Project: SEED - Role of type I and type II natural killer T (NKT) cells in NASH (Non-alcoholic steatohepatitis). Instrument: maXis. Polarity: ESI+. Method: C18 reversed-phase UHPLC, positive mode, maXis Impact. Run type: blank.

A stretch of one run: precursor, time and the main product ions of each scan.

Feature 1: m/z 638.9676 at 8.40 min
[175.1387 100]; [117.0933 99]; [390.8612 76]; [226.9582 47]; [447.3052 41]

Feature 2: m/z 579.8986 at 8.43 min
[87.0455 100]; [559.3759 35]; [559.8742 29]; [203.1336 11]; [240.9209 10]; [417.2547 10]

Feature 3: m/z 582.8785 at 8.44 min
[582.8782 100]; [87.0449 26]; [559.3757 18]; [559.8712 7]; [560.3716 5]; [203.1311 4]; [533.3353 3]; [330.8961 3]; [341.2055 3]

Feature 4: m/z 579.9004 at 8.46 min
[87.0458 100]; [559.3750 30]; [559.8722 22]; [203.1341 14]; [577.4020 13]; [417.2490 11]; [233.1811 9]; [117.0932 9]; [240.9251 9]; [560.3728 8]; [308.9077 8]; [330.8921 7]; [399.2473 7]; [226.9576 7]; [348.9017 7]; [175.1417 6]

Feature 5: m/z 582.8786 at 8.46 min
[582.8796 100]; [87.0455 22]; [559.3786 8]; [559.8779 8]; [308.9099 3]; [240.9208 3]; [560.3856 3]; [348.9055 3]; [417.2558 3]; [81.0326 3]; [581.2919 3]; [88.0485 3]; [261.1778 2]

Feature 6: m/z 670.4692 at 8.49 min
[670.4663 100]; [175.1371 7]; [226.9514 3]; [117.0919 3]; [233.1798 3]; [352.8389 2]

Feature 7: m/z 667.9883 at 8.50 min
[175.1389 100]; [233.1813 80]; [117.0935 60]; [311.3000 50]

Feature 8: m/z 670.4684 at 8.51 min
[670.4680 100]; [117.0931 6]; [175.1381 5]; [622.0418 4]

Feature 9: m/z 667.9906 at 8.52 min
[117.0936 100]; [175.1360 69]; [233.1809 66]; [158.9706 62]; [87.0447 61]; [665.4511 45]

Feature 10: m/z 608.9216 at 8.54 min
[87.0453 100]; [588.3970 39]; [200.9551 20]; [117.0929 13]; [261.1737 9]; [399.2448 9]; [203.1346 9]; [87.0246 8]

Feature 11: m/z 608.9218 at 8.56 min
[87.0461 100]; [588.3943 21]; [203.1343 19]; [588.9047 19]; [117.0946 12]; [88.0501 10]; [417.2527 9]; [145.0892 8]; [81.0306 5]; [341.2027 5]; [255.1568 5]; [99.0806 5]; [200.9520 5]; [360.2075 5]

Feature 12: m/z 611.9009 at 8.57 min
[611.9005 100]; [87.0456 35]; [588.8953 11]; [588.3965 10]; [203.1325 7]; [399.2440 5]; [417.2618 4]; [475.2998 4]; [145.0912 4]; [589.4042 3]; [559.3800 3]; [261.1779 3]; [362.8335 3]; [533.3459 3]; [341.2073 3]; [133.0891 2]; [283.2671 2]

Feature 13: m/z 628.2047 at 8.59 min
[355.0759 100]; [223.0682 62]; [299.0682 57]; [285.0153 45]; [356.0785 31]; [225.0482 27]; [371.1084 25]; [359.0334 24]; [357.0743 19]; [300.0676 15]; [224.0698 12]; [429.0957 11]; [286.0168 10]; [301.0641 9]; [360.0341 8]; [372.1092 8]; [373.1023 8]; [167.0599 8]; [73.0489 8]; [297.0868 7]; [281.0582 7]; [361.0309 7]

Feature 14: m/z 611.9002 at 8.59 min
[611.8995 100]; [87.0450 45]; [588.3990 15]; [355.0742 10]; [200.9540 9]; [588.8960 7]; [285.0117 7]; [81.0327 6]; [203.1321 6]; [356.0755 5]; [145.0887 5]; [223.0692 5]; [357.0771 4]

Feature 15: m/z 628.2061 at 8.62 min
[355.0773 100]; [223.0684 65]; [299.0677 53]; [285.0162 41]; [225.0489 35]; [356.0782 27]; [357.0728 23]; [359.0345 23]; [371.1102 17]; [300.0698 17]; [224.0680 11]; [360.0369 10]; [372.1096 10]; [429.0972 9]; [226.0501 9]; [281.0543 9]; [297.0882 9]; [91.0595 8]; [73.0482 8]; [287.0144 7]; [167.0602 7]; [286.0142 6]

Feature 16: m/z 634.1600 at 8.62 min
[634.1601 100]; [226.9565 49]; [158.9685 29]; [357.0759 29]; [631.4128 23]; [358.0709 22]; [90.9776 18]; [301.0672 17]; [223.0660 16]; [224.0694 15]; [356.0751 15]; [225.0666 13]; [373.1018 11]; [302.0652 9]; [227.0450 8]; [286.0116 8]; [359.0677 8]; [300.0717 8]; [304.0306 7]

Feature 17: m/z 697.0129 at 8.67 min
[117.0914 100]; [175.1379 39]

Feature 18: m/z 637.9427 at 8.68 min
[87.0460 100]; [226.9566 54]; [158.9676 44]; [117.0936 19]; [90.9793 18]; [283.2735 18]; [430.8553 17]; [635.1640 17]; [617.4254 14]

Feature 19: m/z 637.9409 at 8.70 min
[87.0463 100]; [226.9560 21]; [158.9695 19]; [117.0912 16]; [635.1619 12]; [88.0494 11]; [322.8721 11]; [203.1358 11]; [475.2960 9]; [617.4159 9]; [380.8344 9]; [200.1281 8]; [635.4478 8]; [591.3848 8]; [636.1638 8]; [261.1717 8]; [476.2943 8]

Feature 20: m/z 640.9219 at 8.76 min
[640.9237 100]; [87.0468 24]; [617.4214 10]; [203.1324 9]; [617.9166 9]; [417.2530 7]; [457.2818 6]; [200.1279 4]; [322.8782 4]

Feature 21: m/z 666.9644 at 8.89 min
[87.0450 100]; [663.4713 35]; [646.9401 26]; [175.1371 19]; [341.2008 16]

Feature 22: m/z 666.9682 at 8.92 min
[87.0464 100]; [646.4462 24]; [233.1791 17]; [175.1353 15]; [203.1327 14]; [646.9478 14]; [200.1265 13]; [184.8924 12]; [417.2586 11]; [81.0317 10]

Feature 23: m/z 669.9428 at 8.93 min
[669.9440 100]; [87.0456 40]; [646.4391 17]; [117.0948 8]; [646.9295 8]; [417.2519 7]; [203.1292 6]; [261.1719 4]

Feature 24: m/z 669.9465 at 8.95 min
[669.9432 100]; [87.0457 31]; [646.4422 7]; [646.9349 5]; [261.1761 4]; [647.4420 4]; [591.3865 4]; [203.1354 3]; [352.8428 3]; [341.2016 3]; [417.2536 3]

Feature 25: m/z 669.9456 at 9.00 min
[669.9430 100]; [87.0458 33]; [646.4379 12]; [203.1321 10]; [417.2558 7]; [646.9319 5]; [145.0890 5]; [647.4510 5]; [352.8469 4]

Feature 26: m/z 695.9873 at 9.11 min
[87.0454 100]; [226.9566 20]; [158.9657 18]; [675.4723 16]; [341.2035 15]; [203.1326 15]

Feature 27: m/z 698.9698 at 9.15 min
[698.9681 100]; [87.0470 40]; [675.4595 10]; [203.1321 9]; [226.9550 8]; [675.9735 7]; [200.1269 5]; [341.1920 4]; [81.0345 4]

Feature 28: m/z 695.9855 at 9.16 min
[87.0459 100]; [203.1312 21]; [675.4653 20]; [117.0945 13]; [226.9548 12]; [676.4681 10]; [233.1802 8]; [261.1763 8]; [157.1245 8]; [533.3299 7]; [99.0850 7]

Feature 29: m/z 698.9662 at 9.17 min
[698.9661 100]; [87.0462 31]; [226.9556 8]; [203.1325 7]; [261.1756 4]; [675.4686 4]; [675.9644 3]; [184.8919 3]; [591.3842 3]; [117.0933 3]

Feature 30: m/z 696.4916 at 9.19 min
[87.0461 100]; [675.4591 28]; [175.1377 22]; [145.0916 17]; [203.1315 16]; [675.9796 15]; [117.0943 10]; [200.1274 10]; [233.1836 10]; [157.1263 9]; [261.1823 8]; [341.2004 8]

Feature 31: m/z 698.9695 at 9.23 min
[698.9662 100]; [87.0453 32]; [226.9562 9]; [203.1327 7]; [675.4683 5]; [473.2886 5]; [515.3306 4]; [145.0904 4]

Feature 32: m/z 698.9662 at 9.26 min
[698.9705 100]; [87.0469 31]; [355.0787 19]; [299.0654 17]; [203.1323 13]; [226.9588 11]; [675.4575 10]; [223.0663 9]; [158.9673 7]

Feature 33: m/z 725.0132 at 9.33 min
[87.0464 100]; [203.1348 33]

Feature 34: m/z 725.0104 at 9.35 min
[87.0461 100]; [203.1332 25]; [145.0906 16]; [117.0943 15]; [341.1995 13]; [88.0516 12]; [261.1762 11]; [417.2604 10]; [200.1285 9]; [175.1375 7]; [707.4662 7]; [229.1513 6]; [99.0809 6]; [721.4958 6]

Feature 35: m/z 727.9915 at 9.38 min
[727.9920 100]; [87.0462 28]; [704.4922 6]; [203.1320 6]; [725.1584 4]; [145.0893 4]; [233.1792 4]; [200.1276 3]; [707.4830 3]; [341.2015 3]; [591.3897 3]; [175.1354 3]; [724.8286 3]; [261.1763 3]; [704.9779 3]; [533.3499 3]; [649.4311 3]; [81.0340 2]; [475.2971 2]; [158.9681 2]; [725.4302 2]; [88.0524 2]

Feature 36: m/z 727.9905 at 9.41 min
[727.9910 100]; [87.0469 35]; [203.1345 9]; [704.4871 6]; [704.9928 6]; [725.5008 4]; [145.0914 4]; [591.3784 4]; [261.1774 3]; [475.3002 3]; [341.1988 3]; [649.4246 3]; [200.1274 3]; [417.2534 2]; [707.4695 2]; [725.1725 2]; [88.0478 2]; [725.8411 2]; [533.3417 2]; [429.2922 2]

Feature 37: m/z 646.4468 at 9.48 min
[646.4434 100]; [157.1278 14]; [444.7890 5]; [177.1231 5]

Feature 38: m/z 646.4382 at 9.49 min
[646.4446 100]; [157.1252 14]; [623.9306 9]; [623.4394 7]; [158.9698 6]

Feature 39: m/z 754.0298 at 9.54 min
[87.0464 100]; [117.0938 37]; [203.1315 31]; [417.2580 16]; [733.5114 16]; [200.1266 16]; [233.1803 14]; [175.1359 13]; [261.1755 12]; [341.2036 12]; [88.0465 10]; [258.1714 10]

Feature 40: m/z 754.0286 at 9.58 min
[87.0459 100]; [203.1322 43]; [261.1758 23]; [117.0926 18]; [145.0898 18]; [175.1366 13]; [319.2199 12]; [88.0506 11]; [99.0807 11]; [200.1252 11]; [707.4666 11]; [417.2501 11]; [341.2018 9]; [233.1783 8]; [591.3922 8]; [399.2343 7]; [226.9576 7]

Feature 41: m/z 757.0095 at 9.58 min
[757.0116 100]; [87.0463 26]; [200.1266 9]; [203.1350 7]; [145.0901 5]; [733.5017 4]; [341.1996 3]; [417.2540 3]; [475.2934 3]; [261.1755 2]; [754.0375 2]; [88.0496 2]; [280.9023 2]; [534.3444 2]; [753.9205 2]; [754.5250 2]; [226.9537 2]

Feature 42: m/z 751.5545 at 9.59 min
[87.0458 100]; [203.1332 33]; [117.0931 14]; [81.0347 11]; [145.0891 10]; [261.1751 9]; [200.1249 9]; [399.2418 8]; [359.2148 7]; [341.2047 7]; [748.5045 7]; [175.1359 7]; [157.1295 6]; [233.1801 6]

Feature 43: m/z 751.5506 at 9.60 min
[87.0459 100]; [203.1325 19]; [117.0935 16]; [175.1366 14]; [145.0878 11]; [733.5093 9]; [319.2156 9]; [200.1306 9]; [233.1783 9]; [533.3398 9]; [88.0496 8]; [341.2019 8]; [261.1710 8]; [589.3674 7]; [708.4669 7]; [591.3753 6]; [748.4988 6]; [81.0308 6]; [417.2591 6]; [226.9521 6]; [359.2096 5]; [475.2938 5]

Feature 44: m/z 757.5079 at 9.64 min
[757.5121 100]; [87.0455 43]; [203.1351 20]; [200.1268 11]; [733.5074 9]; [417.2622 8]; [226.9589 8]; [707.4712 8]; [475.2969 8]; [117.0933 7]; [734.0104 6]; [399.2373 5]; [261.1750 5]; [115.0765 4]; [533.3411 4]; [341.1934 4]; [754.5363 4]

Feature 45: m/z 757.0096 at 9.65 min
[757.0093 100]; [87.0459 33]; [203.1347 5]; [733.5016 4]; [200.1295 4]; [88.0510 4]; [754.5251 3]; [99.0850 3]; [261.1705 3]; [649.4182 3]; [475.2939 2]; [226.9561 2]; [81.0313 2]; [734.0029 2]; [145.0879 2]; [707.4700 2]; [515.3454 2]; [341.1993 2]; [734.5034 2]; [457.2838 2]; [534.3516 2]; [591.3842 2]

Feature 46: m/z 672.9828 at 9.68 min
[669.9442 100]; [669.4440 83]; [157.1278 75]; [670.4500 75]; [215.1682 32]; [652.4529 23]; [352.8408 22]; [87.0464 19]; [158.1309 18]; [652.9487 18]; [159.1406 17]; [99.0857 17]; [117.0904 16]

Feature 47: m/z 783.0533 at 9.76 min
[87.0456 100]; [203.1325 51]; [261.1758 30]; [117.0937 22]; [226.9583 21]; [783.0585 19]; [200.1270 17]; [175.1402 13]; [88.0496 12]; [233.1831 12]; [145.0893 10]; [762.5195 10]; [533.3286 9]; [779.5369 8]

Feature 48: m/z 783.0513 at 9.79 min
[87.0456 100]; [203.1325 37]; [117.0938 17]; [175.1379 17]; [261.1797 15]; [233.1795 15]; [200.1262 12]; [229.1487 10]; [145.0882 7]; [417.2604 7]; [319.2104 6]; [783.0408 6]; [762.5355 6]; [763.0170 5]; [359.2174 5]; [258.1665 5]; [533.3405 5]; [779.5266 4]; [707.4454 4]; [216.9259 4]; [81.0328 4]; [226.9620 4]

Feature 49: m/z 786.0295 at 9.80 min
[786.0319 100]; [87.0462 39]; [203.1324 10]; [200.1252 7]; [261.1775 7]; [417.2556 5]; [145.0907 4]; [762.5237 3]; [81.0316 3]; [226.9548 3]; [204.1356 3]; [763.0297 3]; [399.2468 2]; [573.3737 2]; [533.3384 2]; [229.1506 2]; [475.3032 2]; [88.0482 2]; [783.0545 2]; [784.0599 2]; [649.4197 2]; [765.5267 2]

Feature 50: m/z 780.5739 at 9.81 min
[87.0461 100]; [203.1317 27]; [117.0945 10]; [417.2507 9]; [200.1262 9]; [157.1255 8]; [175.1372 7]; [319.2172 6]; [145.0902 5]; [261.1763 5]; [99.0836 5]; [229.1487 5]; [233.1796 5]; [204.1333 5]; [258.1707 5]; [765.5172 4]; [81.0332 4]; [591.3839 4]; [226.9522 4]; [146.0907 4]

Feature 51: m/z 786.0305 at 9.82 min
[786.0315 100]; [87.0459 37]; [203.1327 11]; [261.1747 4]; [200.1249 4]; [145.0902 4]; [591.3798 4]; [417.2547 3]; [319.2156 3]; [399.2453 3]; [763.0283 3]; [762.5327 3]; [707.4571 3]; [88.0480 2]; [341.1965 2]; [475.2960 2]; [359.2113 2]; [204.1384 2]; [429.2917 2]; [783.5800 2]; [99.0832 2]; [226.9512 2]

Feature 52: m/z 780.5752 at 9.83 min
[87.0457 100]; [203.1322 29]; [229.1507 11]; [475.2983 11]; [261.1753 10]; [117.0952 10]; [200.1257 10]; [233.1803 10]; [145.0889 10]; [591.3851 9]; [175.1368 9]; [341.1986 8]; [417.2511 8]; [763.0315 8]; [115.0782 7]; [533.3425 7]; [707.4667 7]; [81.0329 7]; [258.1679 7]; [88.0501 6]; [342.2091 6]; [765.5147 6]

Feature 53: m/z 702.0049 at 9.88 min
[698.9642 100]; [698.4631 99]; [226.9559 70]; [699.4712 63]; [157.1277 21]; [675.4633 20]; [99.0805 18]; [177.1262 15]; [681.9950 12]; [699.9567 11]

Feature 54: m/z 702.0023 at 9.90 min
[698.9666 100]; [698.4669 65]; [699.4658 57]; [226.9560 56]; [157.1250 33]; [99.0798 27]; [115.0772 17]; [294.9441 16]; [158.9669 15]; [158.1288 12]; [233.1780 11]; [175.1348 11]; [362.9360 10]; [681.4843 10]; [699.9800 10]

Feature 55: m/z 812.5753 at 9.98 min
[87.0455 100]; [203.1313 59]; [200.1255 23]; [117.0929 21]; [261.1783 18]; [319.2201 15]; [175.1378 14]; [417.2513 13]; [229.1491 12]; [145.0899 10]; [399.2386 9]; [157.1269 9]; [341.1938 8]; [812.5701 8]; [115.0789 8]; [591.3815 8]; [99.0816 7]; [707.4640 7]; [88.0496 7]; [475.2954 6]; [81.0313 6]; [258.1648 6]

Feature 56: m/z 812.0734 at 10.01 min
[87.0460 100]; [203.1329 32]; [200.1264 18]; [261.1788 15]; [117.0944 13]; [145.0889 13]; [417.2527 9]; [233.1774 9]; [812.0632 8]; [175.1367 7]; [765.5085 7]; [157.1253 6]; [791.5543 6]; [341.2011 5]; [204.1333 5]; [99.0835 5]; [229.1497 5]; [792.0389 5]; [707.4617 5]; [457.2876 4]; [649.4330 4]; [399.2394 4]

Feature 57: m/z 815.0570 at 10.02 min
[815.0525 100]; [87.0457 29]; [203.1328 8]; [200.1247 5]; [261.1775 4]; [812.5748 4]; [145.0873 4]; [229.1493 3]; [341.1982 3]; [591.3786 3]; [81.0322 3]; [812.0695 2]; [417.2592 2]; [258.1704 2]; [226.9565 2]; [707.4678 2]; [573.3690 2]; [88.0504 2]; [319.2199 2]; [649.4422 2]; [813.0661 2]; [650.4253 2]

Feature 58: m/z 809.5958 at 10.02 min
[87.0456 100]; [203.1311 50]; [117.0930 34]; [200.1243 23]; [175.1380 18]; [145.0895 16]; [261.1739 16]; [88.0495 14]; [233.1787 13]; [319.2183 13]; [359.2092 12]; [591.3796 12]; [157.1284 11]; [291.2233 10]; [341.2011 9]; [807.5508 9]; [765.5181 9]; [229.1485 9]; [99.0837 8]; [115.0760 7]; [417.2481 6]; [258.1653 6]

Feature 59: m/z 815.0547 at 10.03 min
[815.0528 100]; [87.0458 25]; [203.1324 11]; [145.0892 5]; [200.1262 5]; [261.1742 5]; [812.5717 4]; [475.2948 4]; [417.2508 3]; [812.0779 3]; [707.4760 3]; [791.5430 3]; [765.5177 3]; [533.3375 2]; [359.2141 2]; [813.0760 2]; [88.0494 2]; [341.1998 2]; [591.3810 2]; [229.1439 2]; [792.0529 2]; [399.2401 2]

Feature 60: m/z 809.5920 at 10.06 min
[87.0460 100]; [203.1314 33]; [117.0939 16]; [200.1252 12]; [261.1737 11]; [319.2159 11]; [145.0899 9]; [475.2981 8]; [99.0827 8]; [533.3353 7]; [791.5584 7]; [204.1349 6]; [229.1517 6]; [399.2424 6]; [216.9275 5]; [115.0769 5]; [157.1246 5]; [197.1210 5]; [591.3785 5]; [417.2468 5]; [233.1797 5]; [175.1349 5]
